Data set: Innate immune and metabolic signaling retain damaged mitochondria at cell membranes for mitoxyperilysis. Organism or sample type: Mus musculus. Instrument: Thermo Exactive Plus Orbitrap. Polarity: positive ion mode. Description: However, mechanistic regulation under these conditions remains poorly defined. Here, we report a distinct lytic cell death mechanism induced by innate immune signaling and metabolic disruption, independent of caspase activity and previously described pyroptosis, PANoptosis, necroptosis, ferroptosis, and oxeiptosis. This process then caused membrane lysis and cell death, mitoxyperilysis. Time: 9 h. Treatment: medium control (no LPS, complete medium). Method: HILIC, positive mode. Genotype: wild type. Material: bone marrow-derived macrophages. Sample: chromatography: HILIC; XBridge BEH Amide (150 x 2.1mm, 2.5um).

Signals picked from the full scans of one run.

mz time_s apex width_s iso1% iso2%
99.0915 335 5.9e5 30 - -
153.0632 335 4.0e5 30 - -
74.0895 335 3.1e5 11 - -
74.1131 337 7.1e5 29 - -
161.0183 339 5.1e5 14 - -
83.0489 339 5.1e5 16 - -
192.9442 339 1.9e5 18 - -
227.1748 339 1.9e5 66 - -
76.0392 341 1.4e6 41 - -
119.0814 341 9.4e5 25 - -
115.0501 341 7.6e5 34 - -
157.1351 341 6.2e5 16 - -
164.0428 341 4.4e5 36 - -
139.1116 341 3.5e5 36 - -
109.0758 341 3.0e5 9 - -
112.0868 344 1.0e6 9 - -
103.0864 344 9.6e5 34 - -
128.0817 344 6.6e5 9 - -
87.0552 344 5.6e5 18 - -
153.1133 344 5.5e5 9 - -
100.0585 344 3.9e5 72 - -
100.0504 344 3.6e5 25 - -
73.0760 344 3.4e5 11 - -
139.0976 344 3.2e5 20 - -
102.0661 344 3.1e5 16 - -
192.1241 344 2.9e5 14 - -
204.1240 344 2.7e5 11 - -
144.0766 344 2.2e5 9 - -
103.1309 344 2.1e5 176 - -
256.8496 346 1.8e5 43 - -
156.0868 348 2.0e5 18 - -
257.1844 348 1.9e5 11 - -
125.0820 351 2.4e6 11 - -
244.1729 351 1.9e5 36 - -
124.1236 353 3.2e5 14 - -
74.0899 353 2.9e5 25 - -
74.1130 355 5.1e5 14 - -
126.0933 355 3.6e5 25 - -
243.1821 355 1.8e5 9 - -
202.1084 357 2.5e6 63 11 -
68.0495 357 2.2e6 52 - -
124.0505 357 1.4e6 18 - -
149.0945 357 1.3e6 34 12 -
138.1024 357 1.2e6 127 - -
83.0495 357 8.4e5 25 - -
134.0711 357 8.0e5 27 - -
384.7707 357 6.5e5 38 45 -
96.0680 357 6.2e5 11 - -
72.0443 357 5.8e5 25 - -
162.0897 357 5.7e5 125 - -
295.2621 357 5.2e5 132 22 -
108.0680 357 4.6e5 127 - -
119.0854 357 4.5e5 118 - -
147.0789 357 4.0e5 29 - -
109.0759 357 3.7e5 23 - -
84.0443 357 3.4e5 72 - -
326.2678 357 3.4e5 118 - -
97.0395 357 3.3e5 18 - -
197.1030 357 2.8e5 127 - -
143.1065 357 2.6e5 104 - -
109.0633 357 2.3e5 48 - -
108.0636 357 2.3e5 52 - -
141.0908 357 2.0e5 72 - -
79.0290 360 6.0e5 27 - -
111.0790 360 4.9e5 27 - -
152.0452 360 4.6e5 27 - -
243.1346 360 3.8e5 113 - -
169.0842 360 3.0e5 54 - -
82.0719 360 2.7e5 102 - -
99.0802 360 2.3e5 123 - -
485.3572 360 2.1e5 18 - -
164.0946 360 1.8e5 43 - -
195.1853 362 8.5e5 187 - -
74.0796 362 8.1e5 36 - -
312.2886 362 6.2e5 32 17 -
298.2811 364 1.5e6 88 - -
168.0958 364 9.5e5 107 - -
238.1543 364 8.7e5 86 - -
166.1085 364 8.1e5 57 - -
282.1802 364 3.4e5 113 - -
127.0751 364 2.5e5 91 - -
126.0871 364 2.5e5 79 - -
97.1011 364 2.4e5 41 - -
129.0908 364 2.3e5 50 - -
69.0699 364 2.2e5 38 - -
180.1128 364 2.2e5 16 - -
68.0367 364 2.0e5 48 - -
241.1580 364 1.9e5 97 - -
162.0853 366 3.3e5 70 - -
112.0630 369 1.3e6 27 - -
69.0447 369 6.5e5 129 - -
299.2934 369 5.2e5 88 - -
142.0973 369 4.7e5 114 - -
101.0595 369 4.1e5 36 - -
101.1072 369 3.4e5 68 - -
155.1064 369 2.5e5 72 - -
73.0396 369 2.1e5 70 - -
269.2467 371 1.9e6 127 20 -
138.0660 371 1.3e6 129 - -
166.0973 371 1.3e6 134 9 -
243.1696 371 1.1e6 136 - -
95.0239 371 7.2e5 127 - -
180.0958 371 5.1e5 70 - -
237.2206 371 3.5e5 84 - -
97.0634 371 3.3e5 61 - -
95.0854 371 3.2e5 107 - -
245.1893 371 3.1e5 123 - -
123.1148 371 2.9e5 84 - -
247.2413 371 2.5e5 29 - -
73.0284 371 2.0e5 93 - -
191.0924 371 2.0e5 104 - -
137.1323 371 2.0e5 91 - -
153.1272 371 2.0e5 70 - -
83.0364 371 2.0e5 98 - -
226.1181 371 1.9e5 102 - -
150.0660 371 1.8e5 41 - -
238.2271 373 6.5e5 132 - -
137.1072 373 5.1e5 164 - -
151.1309 373 2.3e5 162 - -
526.3599 373 1.9e5 34 - -
112.0868 375 2.1e6 9 - -
151.0976 375 1.5e6 9 - -
178.1085 375 7.5e5 11 - -
165.1133 375 7.3e5 111 - -
190.1084 375 7.2e5 100 - -
176.0928 375 6.2e5 9 - -
217.1191 375 6.0e5 9 - -
140.1181 375 5.1e5 127 - -
73.0762 375 4.9e5 9 - -
177.1132 375 4.8e5 16 - -
206.1032 375 3.7e5 38 - -
164.0928 375 3.6e5 23 - -
204.1240 375 3.5e5 11 - -
192.1240 375 3.3e5 14 - -
139.0977 375 3.1e5 16 - -
74.1030 375 2.9e5 18 - -
188.0928 375 2.4e5 52 - -
123.0655 375 2.3e5 9 - -
74.1134 375 2.2e5 7 - -
183.0874 375 1.9e5 20 - -
184.1522 375 1.8e5 59 - -
74.0898 378 2.9e5 9 - -
220.1187 378 2.6e5 86 - -
201.1594 380 8.6e5 25 - -
83.0495 380 6.4e5 18 - -
74.0793 380 5.8e5 23 - -
141.0850 380 3.9e5 132 - -
126.0933 380 3.8e5 23 - -
124.0763 382 1.6e6 48 - -
102.0548 382 1.0e6 16 - -
123.0428 382 3.0e5 45 - -
74.0600 384 1.5e6 136 - -
150.1024 384 9.9e5 116 - -
213.1593 384 4.9e5 16 - -
215.1749 384 3.2e5 27 - -
71.0604 384 2.6e5 93 - -
123.1165 384 2.4e5 32 - -
100.0868 384 2.3e5 84 - -
203.1386 384 1.9e5 18 - -
153.0896 384 1.9e5 61 - -
137.0946 387 2.7e6 132 - -
94.0524 387 2.3e6 34 8 -
112.0629 387 1.4e6 18 - -
257.1891 387 4.7e5 91 - -
84.0807 387 4.7e5 136 - -
188.1409 387 4.5e5 20 - -
82.0331 387 2.0e5 23 - -
168.0895 387 2.0e5 52 - -
161.0958 387 1.9e5 61 - -
125.0838 389 2.5e6 109 - -
100.0391 389 1.1e6 18 - -
148.0867 389 4.3e5 127 - -
109.1011 389 3.7e5 96 - -
160.0741 389 2.9e5 70 - -
111.0803 389 2.6e5 139 - -
109.0759 394 3.0e5 16 - -
123.0434 394 1.9e5 23 - -
82.0481 398 1.9e6 70 - -
113.0708 398 9.2e5 139 - -
99.0789 398 7.5e5 34 - -
265.2517 398 6.5e5 88 - -
96.0555 398 6.0e5 129 - -
126.0934 398 5.0e5 20 - -
124.1230 398 4.7e5 41 - -
66.0339 398 4.1e5 129 - -
81.0698 398 3.7e5 79 - -
111.1167 398 3.0e5 100 - -
114.0661 398 2.7e5 107 - -
135.0802 398 2.7e5 66 - -
68.0324 398 2.6e5 43 - -
126.0660 400 1.2e6 116 - -
181.1081 400 7.3e5 132 - -
109.0759 400 3.9e5 34 - -
97.0647 400 3.3e5 93 - -
85.0588 400 3.0e5 25 - -
200.0928 400 2.6e5 20 - -
117.0657 400 2.4e5 118 - -
102.0742 400 2.2e5 14 - -
112.0868 403 1.6e6 11 - -
126.1024 403 1.2e6 141 - -
